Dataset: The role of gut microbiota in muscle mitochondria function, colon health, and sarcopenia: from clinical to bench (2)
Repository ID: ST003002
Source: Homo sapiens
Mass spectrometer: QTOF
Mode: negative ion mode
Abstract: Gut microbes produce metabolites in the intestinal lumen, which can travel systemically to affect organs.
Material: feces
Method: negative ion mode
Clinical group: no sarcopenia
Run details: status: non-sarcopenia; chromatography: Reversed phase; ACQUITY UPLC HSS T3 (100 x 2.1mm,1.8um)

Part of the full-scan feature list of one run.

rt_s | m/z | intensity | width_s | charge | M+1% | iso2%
48 | 340.086 | 3.4e3 | 2 | 1 | 24 | -
48 | 112.052 | 2.4e3 | 3 | - | - | -
48 | 280.077 | 1.3e3 | 2 | - | - | -
48 | 88.041 | 5.9e3 | 4 | - | - | -
48 | 980.013 | 1.8e3 | 5 | 1 | 23 | -
48 | 152.083 | 1.5e3 | 2 | - | - | -
49 | 202.072 | 1.8e4 | 2 | 1 | 10 | -
49 | 119.035 | 7.0e3 | 2 | - | - | -
49 | 89.025 | 7.0e3 | 2 | - | - | -
49 | 120.063 | 6.1e3 | 4 | - | - | -
49 | 337.161 | 5.6e3 | 2 | - | - | -
49 | 101.025 | 4.5e3 | 4 | - | - | -
49 | 139.051 | 4.2e3 | 2 | - | - | -
49 | 102.056 | 3.8e3 | 3 | - | - | -
49 | 100.041 | 3.7e3 | 2 | - | - | -
49 | 222.098 | 3.5e3 | 2 | - | - | -
49 | 220.082 | 3.1e3 | 2 | - | - | -
49 | 113.025 | 2.9e3 | 5 | - | - | -
49 | 159.077 | 2.7e3 | 2 | - | - | -
49 | 71.014 | 2.5e3 | 4 | - | - | -
49 | 173.093 | 1.9e3 | 2 | - | - | -
49 | 114.056 | 1.6e3 | 2 | - | - | -
49 | 190.072 | 1.5e3 | 3 | - | - | -
49 | 341.152 | 1.5e3 | 2 | - | - | -
49 | 116.072 | 3.6e4 | 4 | 1 | 4 | -
49 | 112.986 | 1.7e4 | 3 | - | - | -
49 | 179.056 | 7.9e3 | 4 | 1 | 7 | -
49 | 233.066 | 4.7e3 | 2 | 1 | 12 | -
49 | 256.059 | 4.4e3 | 2 | - | - | -
49 | 149.046 | 4.3e3 | 3 | - | - | -
49 | 177.040 | 4.3e3 | 3 | - | - | -
49 | 146.046 | 3.8e3 | 2 | - | - | -
49 | 163.061 | 3.6e3 | 3 | - | - | -
49 | 334.074 | 2.2e3 | 2 | - | - | -
49 | 296.134 | 2.0e3 | 2 | - | - | -
49 | 188.056 | 1.7e3 | 4 | - | - | -
49 | 253.092 | 1.6e3 | 3 | - | - | -
49 | 260.078 | 1.5e3 | 4 | - | - | -
49 | 215.033 | 1.4e3 | 2 | - | - | -
49 | 412.145 | 1.3e3 | 2 | - | - | -
50 | 191.056 | 2.7e4 | 3 | 1 | 6 | -
50 | 193.035 | 2.5e3 | 2 | - | - | -
50 | 524.163 | 2.3e3 | 2 | 1 | 20 | -
50 | 85.030 | 1.9e3 | 4 | - | - | -
50 | 165.040 | 1.8e3 | 2 | - | - | -
50 | 221.067 | 1.7e3 | 4 | - | - | -
50 | 130.051 | 1.5e3 | 3 | - | - | -
50 | 520.220 | 1.4e3 | 2 | - | - | -
50 | 117.020 | 1.3e3 | 3 | - | - | -
50 | 516.229 | 2.0e4 | 2 | 1 | 16 | 4
50 | 561.203 | 1.5e4 | 3 | 1 | 19 | 9
50 | 399.150 | 1.1e4 | 3 | 1 | 16 | -
50 | 591.213 | 9.0e3 | 2 | 1 | 21 | -
50 | 174.041 | 5.9e3 | 2 | - | - | -
50 | 155.002 | 4.8e3 | 3 | - | - | -
50 | 678.280 | 4.1e3 | 2 | 1 | 25 | -
50 | 723.254 | 3.8e3 | 3 | 1 | 24 | 13
50 | 602.228 | 3.3e3 | 2 | 1 | 24 | -
50 | 547.187 | 3.0e3 | 2 | 1 | 26 | -
50 | 295.103 | 2.8e3 | 2 | - | - | -
50 | 175.025 | 2.7e3 | 3 | - | - | -
50 | 621.223 | 2.4e3 | 3 | 1 | 25 | -
50 | 87.009 | 2.3e3 | 3 | - | - | -
50 | 323.097 | 2.3e3 | 4 | - | - | -
50 | 659.175 | 2.2e3 | 3 | 1 | 31 | -
50 | 441.160 | 2.0e3 | 3 | 1 | 21 | -
50 | 339.095 | 1.9e3 | 2 | - | - | -
50 | 73.030 | 1.9e3 | 3 | - | - | -
50 | 579.212 | 1.9e3 | 2 | - | - | -
50 | 128.036 | 1.4e3 | 4 | - | - | -
50 | 549.201 | 1.4e3 | 2 | - | - | -
50 | 173.046 | 1.3e3 | 4 | - | - | -
50 | 577.197 | 1.3e3 | 2 | - | - | -
50 | 546.202 | 1.3e3 | 2 | - | - | -
50 | 633.223 | 1.3e3 | 2 | - | - | -
51 | 435.128 | 2.6e5 | 2 | 1 | 11 | 27
51 | 597.180 | 4.3e4 | 3 | 1 | 14 | 24
51 | 459.172 | 4.0e4 | 3 | 1 | 12 | 3
51 | 161.045 | 1.1e4 | 3 | 1 | 6 | -
51 | 799.307 | 8.2e3 | 2 | 1 | 28 | 9
51 | 279.108 | 5.0e3 | 3 | - | - | -
51 | 497.122 | 3.7e3 | 3 | 1 | 20 | 7
51 | 759.231 | 3.3e3 | 3 | 1 | 28 | 33
51 | 961.358 | 2.4e3 | 2 | 1 | 37 | -
51 | 575.182 | 2.0e3 | 2 | - | - | -
51 | 147.030 | 1.7e3 | 3 | - | - | -
51 | 184.073 | 1.6e3 | 3 | - | - | -
51 | 511.142 | 1.5e3 | 2 | - | - | -
51 | 817.272 | 1.5e3 | 2 | 1 | 35 | -
51 | 584.229 | 1.5e3 | 2 | - | - | -
51 | 219.087 | 1.3e3 | 3 | - | - | -
51 | 321.119 | 1.3e3 | 3 | 1 | 23 | -
51 | 607.207 | 1.3e3 | 2 | - | - | -
51 | 462.147 | 1.3e5 | 2 | 1 | 11 | 2
51 | 513.143 | 1.1e4 | 3 | 1 | 14 | -
51 | 624.198 | 9.2e3 | 2 | 1 | 20 | -
51 | 61.989 | 2.2e3 | 8 | - | - | -
51 | 781.296 | 1.7e3 | 3 | 1 | 34 | -
52 | 248.023 | 1.8e3 | 2 | - | - | -
53 | 201.025 | 1.5e4 | 3 | 1 | 13 | 10
53 | 217.003 | 1.1e4 | 2 | 1 | 6 | -
53 | 346.011 | 6.6e3 | 2 | 1 | 29 | 31
53 | 343.037 | 6.3e3 | 2 | 1 | 36 | 32
53 | 204.000 | 2.6e3 | 3 | - | - | -
53 | 359.014 | 1.9e3 | 2 | - | - | -
53 | 176.981 | 1.5e3 | 2 | - | - | -
54 | 219.978 | 1.8e3 | 4 | - | - | -
54 | 361.988 | 1.5e3 | 2 | - | - | -
54 | 178.951 | 1.3e3 | 5 | - | - | -
55 | 146.966 | 2.6e3 | 7 | - | - | -
56 | 78.960 | 7.9e3 | 18 | - | - | -
56 | 194.928 | 1.3e3 | 13 | - | - | -
58 | 160.842 | 2.0e3 | 4 | - | - | -
58 | 130.088 | 1.8e3 | 4 | - | - | -
58 | 133.051 | 1.3e3 | 8 | - | - | -
59 | 162.839 | 1.7e3 | 4 | - | - | -
61 | 263.097 | 8.6e3 | 2 | 1 | 12 | -
61 | 189.957 | 2.3e3 | 11 | - | - | -
61 | 147.068 | 2.2e3 | 2 | - | - | -
61 | 249.978 | 2.0e3 | 11 | - | - | -
61 | 389.087 | 1.8e3 | 3 | - | - | -
61 | 233.086 | 1.4e3 | 2 | - | - | -
65 | 221.847 | 1.9e3 | 3 | - | - | -
65 | 255.822 | 1.4e3 | 4 | - | - | -
65 | 141.868 | 2.8e3 | 5 | - | - | -
65 | 219.849 | 2.5e3 | 3 | - | - | -
65 | 143.865 | 1.8e3 | 5 | - | - | -
65 | 125.874 | 1.6e3 | 4 | - | - | -
66 | 197.808 | 1.2e4 | 2 | - | - | -
66 | 195.811 | 9.9e3 | 2 | - | - | -
66 | 160.842 | 7.7e3 | 3 | - | - | -
66 | 162.839 | 7.5e3 | 3 | - | - | -
66 | 199.805 | 5.4e3 | 2 | - | - | -
66 | 164.837 | 2.4e3 | 3 | - | - | -
66 | 561.988 | 1.9e3 | 4 | - | - | -
67 | 96.961 | 9.9e4 | 14 | - | - | -
67 | 435.127 | 8.5e4 | 3 | 1 | 10 | 24
67 | 597.179 | 2.0e4 | 3 | 1 | 16 | 27
67 | 624.198 | 2.0e4 | 2 | 1 | 17 | 5
67 | 98.957 | 2.8e3 | 44 | - | - | -
67 | 759.231 | 2.0e3 | 3 | 1 | 31 | 40
67 | 462.146 | 1.4e5 | 3 | 1 | 10 | 2
67 | 497.118 | 5.1e4 | 3 | 1 | 10 | 4
67 | 459.171 | 2.5e4 | 3 | 1 | 12 | 3
67 | 659.171 | 1.9e4 | 2 | 1 | 16 | 7
67 | 561.203 | 7.7e3 | 3 | 1 | 20 | 5
67 | 399.150 | 6.9e3 | 3 | 1 | 14 | -
67 | 79.958 | 5.9e3 | 7 | - | - | -
67 | 799.306 | 4.5e3 | 3 | 1 | 28 | -
67 | 135.031 | 3.5e3 | 2 | - | - | -
67 | 188.056 | 2.8e3 | 2 | - | - | -
67 | 61.989 | 2.6e3 | 3 | - | - | -
67 | 580.223 | 2.4e3 | 2 | - | - | -
67 | 821.221 | 1.8e3 | 3 | 1 | 28 | -
67 | 961.359 | 1.5e3 | 2 | 1 | 40 | -
67 | 101.025 | 1.4e3 | 5 | - | - | -
67 | 786.250 | 1.3e3 | 3 | 1 | 33 | -
67 | 441.160 | 1.3e3 | 3 | - | - | -
68 | 161.045 | 7.8e3 | 4 | 1 | 6 | -
68 | 530.244 | 4.5e3 | 2 | 1 | 20 | -
68 | 180.067 | 3.8e3 | 3 | 1 | 13 | -
68 | 279.108 | 3.6e3 | 3 | 1 | 18 | -
68 | 723.254 | 2.3e3 | 3 | 1 | 28 | -
68 | 134.047 | 1.6e3 | 2 | - | - | -
68 | 248.023 | 1.4e4 | 2 | 1 | 8 | -
68 | 151.026 | 4.3e3 | 3 | - | - | -
68 | 168.066 | 1.7e3 | 2 | - | - | -
69 | 524.014 | 1.8e3 | 5 | - | - | -
69 | 559.991 | 1.5e3 | 5 | 1 | 24 | -
70 | 521.201 | 1.8e3 | 5 | 1 | 20 | -
70 | 568.203 | 1.6e3 | 4 | 1 | 25 | -
70 | 127.871 | 1.3e3 | 24 | - | - | -
71 | 168.047 | 2.8e3 | 3 | - | - | -
71 | 159.066 | 8.6e3 | 4 | 1 | 6 | -
72 | 130.088 | 2.7e4 | 3 | 1 | 5 | -
72 | 175.025 | 5.1e3 | 4 | - | - | -
72 | 157.014 | 2.1e3 | 4 | - | - | -
73 | 295.103 | 1.3e3 | 4 | - | - | -
74 | 102.028 | 3.6e3 | 4 | - | - | -
74 | 121.045 | 4.7e4 | 3 | 1 | 3 | 1
74 | 77.055 | 8.8e3 | 4 | 1 | 4 | -
74 | 245.909 | 5.4e3 | 4 | 1 | 9 | 66
74 | 125.874 | 1.9e3 | 22 | - | - | -
74 | 117.020 | 1.6e3 | 5 | - | - | -
75 | 283.883 | 4.6e3 | 4 | 1 | 7 | 30
75 | 281.886 | 4.1e3 | 4 | - | - | -
75 | 903.348 | 3.1e3 | 3 | 1 | 30 | 9
76 | 879.264 | 4.8e3 | 5 | 1 | 27 | 10
76 | 844.291 | 3.5e3 | 5 | 1 | 27 | 9
76 | 817.273 | 6.2e3 | 5 | 1 | 29 | 31
77 | 781.297 | 8.0e3 | 5 | 1 | 27 | 7
77 | 176.035 | 3.3e3 | 4 | 1 | 12 | -
78 | 273.946 | 2.3e3 | 4 | - | - | -
78 | 275.943 | 1.4e3 | 4 | - | - | -
79 | 237.970 | 1.4e3 | 3 | - | - | -
83 | 221.847 | 2.3e3 | 32 | - | - | -
88 | 159.066 | 3.4e3 | 5 | - | - | -
92 | 717.212 | 5.9e3 | 6 | 1 | 25 | 9
92 | 499.202 | 2.5e3 | 7 | 1 | 21 | -
92 | 655.221 | 1.3e4 | 6 | 1 | 19 | 30
92 | 619.244 | 8.8e3 | 6 | 1 | 22 | -
93 | 215.886 | 2.5e3 | 5 | - | - | -
93 | 683.242 | 1.9e3 | 5 | 1 | 26 | -
94 | 182.046 | 2.3e3 | 8 | - | - | -
94 | 217.884 | 1.5e3 | 5 | - | - | -
96 | 181.036 | 1.3e3 | 5 | - | - | -
99 | 682.239 | 8.5e3 | 5 | - | - | -
99 | 679.265 | 4.3e3 | 6 | 1 | 25 | 7
101 | 143.865 | 3.1e3 | 105 | - | - | -
102 | 217.003 | 1.6e3 | 32 | - | - | -
104 | 131.035 | 1.9e3 | 5 | - | - | -
104 | 189.957 | 1.4e3 | 33 | - | - | -
104 | 87.046 | 1.4e3 | 4 | - | - | -
105 | 117.056 | 6.8e3 | 4 | - | - | -
105 | 189.067 | 1.4e3 | 7 | - | - | -
105 | 517.213 | 1.4e3 | 11 | - | - | -
106 | 493.168 | 2.0e3 | 12 | - | - | -
107 | 520.187 | 1.9e3 | 7 | 1 | 27 | -
109 | 164.072 | 4.8e4 | 3 | 1 | 7 | -
109 | 303.913 | 3.3e3 | 6 | 1 | 14 | 90
109 | 147.045 | 2.5e3 | 4 | - | - | -
109 | 285.946 | 1.9e3 | 6 | - | - | -
109 | 125.061 | 1.3e3 | 4 | - | - | -
109 | 143.072 | 3.1e5 | 4 | 1 | 4 | -
110 | 287.943 | 1.4e3 | 6 | - | - | -
111 | 165.042 | 9.8e3 | 3 | 1 | 6 | -
111 | 1001.390 | 1.8e3 | 6 | 1 | 43 | -
112 | 781.296 | 2.7e3 | 4 | 1 | 31 | -
112 | 817.272 | 1.9e3 | 5 | 1 | 36 | 44
113 | 655.221 | 3.4e3 | 12 | - | - | -
113 | 682.239 | 2.9e3 | 12 | - | - | -
116 | 619.244 | 2.3e3 | 9 | - | - | -
117 | 357.076 | 5.5e3 | 11 | - | - | -
120 | 168.887 | 1.4e3 | 42 | - | - | -
121 | 225.088 | 1.5e3 | 4 | - | - | -
122 | 131.035 | 7.1e3 | 3 | 1 | 5 | -
122 | 87.045 | 3.7e3 | 4 | - | - | -
123 | 218.103 | 3.3e3 | 3 | - | - | -
124 | 839.337 | 2.3e3 | 10 | 1 | 32 | -
124 | 249.978 | 1.7e3 | 56 | - | - | -
124 | 875.314 | 1.5e3 | 11 | 1 | 36 | 41
127 | 122.894 | 1.4e3 | 77 | - | - | -
127 | 141.868 | 4.9e3 | 105 | - | - | -
134 | 253.119 | 1.8e3 | 3 | - | - | -
134 | 141.056 | 1.3e3 | 3 | - | - | -
136 | 160.041 | 7.7e3 | 4 | 1 | 12 | -
136 | 206.046 | 4.4e3 | 3 | 1 | 9 | -
137 | 178.051 | 1.4e3 | 3 | - | - | -
137 | 161.082 | 1.4e3 | 3 | - | - | -
139 | 195.053 | 4.4e4 | 2 | 1 | 6 | -
139 | 180.029 | 2.2e3 | 2 | - | - | -
140 | 211.047 | 4.2e3 | 3 | 1 | 7 | -
142 | 208.114 | 5.6e3 | 3 | 1 | 13 | -
143 | 117.056 | 9.9e3 | 3 | 1 | 5 | -
143 | 127.871 | 1.3e3 | 8 | - | - | -
144 | 145.051 | 1.6e3 | 3 | - | - | -
146 | 198.033 | 4.3e3 | 3 | 1 | 9 | 34
153 | 158.082 | 1.5e3 | 7 | - | - | -
153 | 190.054 | 1.3e3 | 3 | - | - | -
153 | 123.045 | 9.4e3 | 3 | 1 | 9 | -
153 | 291.900 | 1.5e3 | 3 | - | - | -
154 | 121.029 | 3.6e3 | 4 | - | - | -
155 | 143.071 | 3.6e3 | 6 | - | - | -
156 | 491.139 | 1.4e3 | 2 | - | - | -
161 | 224.056 | 2.5e3 | 4 | 1 | 16 | -
162 | 157.087 | 2.3e3 | 3 | - | - | -
166 | 275.114 | 1.3e3 | 4 | - | - | -
167 | 137.061 | 2.6e4 | 3 | 1 | 7 | -
167 | 181.051 | 2.1e4 | 3 | 1 | 8 | -
167 | 343.889 | 3.4e3 | 3 | - | - | -
167 | 363.108 | 1.5e3 | 2 | - | - | -
167 | 95.051 | 1.5e3 | 3 | - | - | -
168 | 341.892 | 3.6e3 | 3 | - | - | -
168 | 226.035 | 1.9e3 | 3 | - | - | -
173 | 219.848 | 4.0e3 | 64 | - | - | -
173 | 472.244 | 1.3e3 | 3 | - | - | -
174 | 221.847 | 2.5e3 | 69 | - | - | -
176 | 369.118 | 2.3e3 | 4 | 1 | 20 | -
176 | 257.819 | 2.3e3 | 64 | - | - | -
176 | 255.822 | 2.2e3 | 63 | - | - | -
177 | 206.046 | 2.0e4 | 3 | 1 | 10 | -
177 | 162.056 | 4.2e3 | 3 | 1 | 11 | -
177 | 160.040 | 2.9e3 | 3 | - | - | -
178 | 311.056 | 3.3e3 | 5 | 1 | 21 | -
178 | 359.077 | 1.3e3 | 5 | - | - | -
179 | 219.978 | 1.3e3 | 70 | - | - | -
180 | 261.007 | 3.4e3 | 5 | 1 | 13 | -
182 | 93.035 | 2.9e3 | 4 | - | - | -
182 | 343.923 | 2.1e3 | 2 | - | - | -
182 | 345.921 | 1.9e3 | 2 | - | - | -
182 | 183.083 | 8.3e4 | 3 | 1 | 7 | 1
182 | 139.092 | 4.8e3 | 3 | 1 | 9 | -
182 | 137.025 | 3.6e3 | 4 | 1 | 10 | -
183 | 182.076 | 2.1e3 | 2 | - | - | -
183 | 164.836 | 2.9e3 | 32 | - | - | -
183 | 339.876 | 2.7e3 | 5 | 1 | 13 | -
183 | 365.139 | 2.2e3 | 3 | - | - | -
184 | 305.915 | 1.4e4 | 4 | 1 | 11 | 54
184 | 162.839 | 1.0e4 | 22 | - | - | -
184 | 343.888 | 4.6e3 | 4 | 1 | 12 | 27
184 | 181.051 | 2.2e5 | 3 | 1 | 6 | -
184 | 135.046 | 1.2e5 | 3 | 1 | 6 | -
184 | 179.035 | 1.8e4 | 3 | 1 | 8 | -
184 | 160.842 | 1.1e4 | 79 | - | - | -
184 | 137.061 | 8.7e3 | 3 | 1 | 10 | -
184 | 363.109 | 7.2e3 | 3 | 1 | 17 | -
184 | 107.051 | 6.9e3 | 3 | 1 | 6 | -
184 | 121.030 | 5.8e3 | 3 | - | - | -
184 | 341.889 | 4.5e3 | 5 | - | - | -
184 | 203.033 | 2.1e3 | 3 | - | - | -
184 | 134.038 | 2.1e3 | 4 | - | - | -
184 | 385.090 | 1.9e3 | 3 | 1 | 22 | -
185 | 109.030 | 4.6e3 | 6 | 1 | 8 | -
185 | 87.046 | 7.3e4 | 3 | 1 | 3 | -
187 | 151.040 | 2.4e3 | 4 | - | - | -
187 | 303.899 | 1.7e3 | 14 | 1 | 21 | -
194 | 224.056 | 6.5e3 | 3 | 1 | 10 | -
194 | 245.013 | 2.9e3 | 4 | - | - | -
195 | 285.171 | 4.6e3 | 2 | 1 | 14 | -
195 | 275.113 | 1.3e3 | 3 | - | - | -
197 | 227.129 | 1.9e3 | 3 | - | - | -
199 | 143.865 | 2.2e3 | 49 | - | - | -
200 | 141.868 | 3.2e3 | 49 | - | - | -
201 | 980.013 | 1.6e3 | 345 | - | - | -
202 | 131.071 | 1.3e4 | 3 | - | - | -
202 | 107.051 | 4.6e3 | 3 | - | - | -
203 | 377.134 | 2.9e3 | 3 | 1 | 21 | -
206 | 131.071 | 1.3e4 | 3 | 1 | 6 | -
206 | 85.066 | 1.8e3 | 3 | - | - | -
206 | 125.874 | 1.6e3 | 11 | - | - | -
207 | 341.087 | 7.1e3 | 3 | 1 | 15 | -
207 | 165.056 | 4.4e3 | 4 | 1 | 8 | -
207 | 325.056 | 3.6e3 | 3 | 1 | 16 | -
207 | 225.076 | 2.6e3 | 3 | - | - | -
207 | 133.015 | 2.4e3 | 3 | - | - | -
207 | 343.067 | 1.8e3 | 3 | - | - | -
207 | 150.032 | 1.7e3 | 3 | - | - | -
211 | 190.051 | 3.0e3 | 3 | 1 | 21 | -
211 | 243.124 | 2.7e3 | 3 | - | - | -
211 | 146.062 | 1.6e3 | 3 | - | - | -
213 | 209.046 | 2.1e3 | 10 | - | - | -
213 | 225.113 | 1.5e3 | 3 | - | - | -
214 | 159.066 | 7.1e3 | 3 | 1 | 7 | -
214 | 115.077 | 2.1e3 | 3 | - | - | -
216 | 119.053 | 1.5e3 | 24 | - | - | -
219 | 145.087 | 3.0e3 | 23 | - | - | -
219 | 207.066 | 2.3e3 | 3 | - | - | -
220 | 165.056 | 3.0e4 | 3 | 1 | 7 | -
220 | 333.134 | 3.2e3 | 3 | 1 | 20 | -
220 | 325.897 | 2.4e3 | 3 | - | - | -
220 | 327.894 | 2.1e3 | 3 | - | - | -
220 | 321.145 | 1.5e3 | 3 | - | - | -
225 | 206.082 | 1.4e3 | 2 | - | - | -
226 | 173.082 | 1.6e3 | 3 | - | - | -
227 | 539.321 | 1.9e3 | 3 | 1 | 36 | -
227 | 315.086 | 1.8e3 | 4 | 1 | 17 | -
227 | 165.056 | 1.7e3 | 3 | - | - | -
229 | 217.003 | 2.5e3 | 50 | - | - | -
230 | 225.076 | 1.6e3 | 3 | - | - | -
231 | 195.066 | 2.8e3 | 3 | - | - | -
233 | 186.114 | 1.3e3 | 3 | - | - | -
236 | 285.005 | 1.5e3 | 4 | - | - | -
236 | 165.056 | 5.2e5 | 3 | 1 | 6 | -
236 | 121.066 | 5.8e4 | 3 | 1 | 6 | -
236 | 331.119 | 4.8e4 | 2 | 1 | 13 | 2
236 | 119.051 | 1.7e4 | 3 | 1 | 8 | -
236 | 325.897 | 1.3e4 | 4 | 1 | 8 | 90
236 | 197.808 | 1.1e4 | 225 | - | - | -
236 | 106.043 | 9.1e3 | 3 | 1 | 7 | -
236 | 199.805 | 5.2e3 | 226 | - | - | -
236 | 353.100 | 4.2e3 | 3 | 1 | 15 | -
236 | 329.890 | 3.3e3 | 4 | 1 | 11 | -
236 | 455.983 | 3.1e3 | 4 | 1 | 24 | 63
236 | 250.033 | 2.4e3 | 3 | - | - | -
236 | 329.102 | 2.1e3 | 3 | 1 | 24 | -
237 | 195.811 | 9.8e3 | 221 | - | - | -
237 | 210.041 | 4.0e3 | 3 | - | - | -
237 | 223.015 | 1.8e3 | 4 | - | - | -
237 | 187.037 | 1.4e3 | 4 | - | - | -
240 | 98.067 | 8.6e4 | 3 | 1 | 4 | -
240 | 156.072 | 6.6e4 | 3 | 1 | 6 | 1
240 | 316.913 | 2.3e3 | 3 | - | - | -
240 | 112.082 | 5.5e3 | 3 | 1 | 7 | -
240 | 97.060 | 2.5e3 | 3 | - | - | -
240 | 318.909 | 2.3e3 | 3 | - | - | -
240 | 155.065 | 1.8e3 | 4 | - | - | -
244 | 204.067 | 7.7e4 | 3 | 1 | 8 | 1
244 | 220.061 | 1.3e4 | 4 | 1 | 10 | -
244 | 158.061 | 7.0e3 | 3 | 1 | 13 | -
244 | 144.045 | 6.3e3 | 4 | 1 | 9 | -
244 | 328.931 | 2.9e3 | 3 | - | - | -
244 | 128.051 | 2.9e3 | 3 | 1 | 15 | -
244 | 249.051 | 1.9e3 | 4 | - | - | -
244 | 125.874 | 1.8e3 | 5 | - | - | -
244 | 174.056 | 1.8e3 | 4 | - | - | -
244 | 146.062 | 1.7e3 | 3 | - | - | -
244 | 423.119 | 1.7e3 | 3 | 1 | 28 | -
244 | 330.928 | 1.6e3 | 3 | - | - | -
244 | 130.066 | 1.5e3 | 3 | - | - | -
244 | 421.103 | 1.5e3 | 3 | 1 | 25 | -
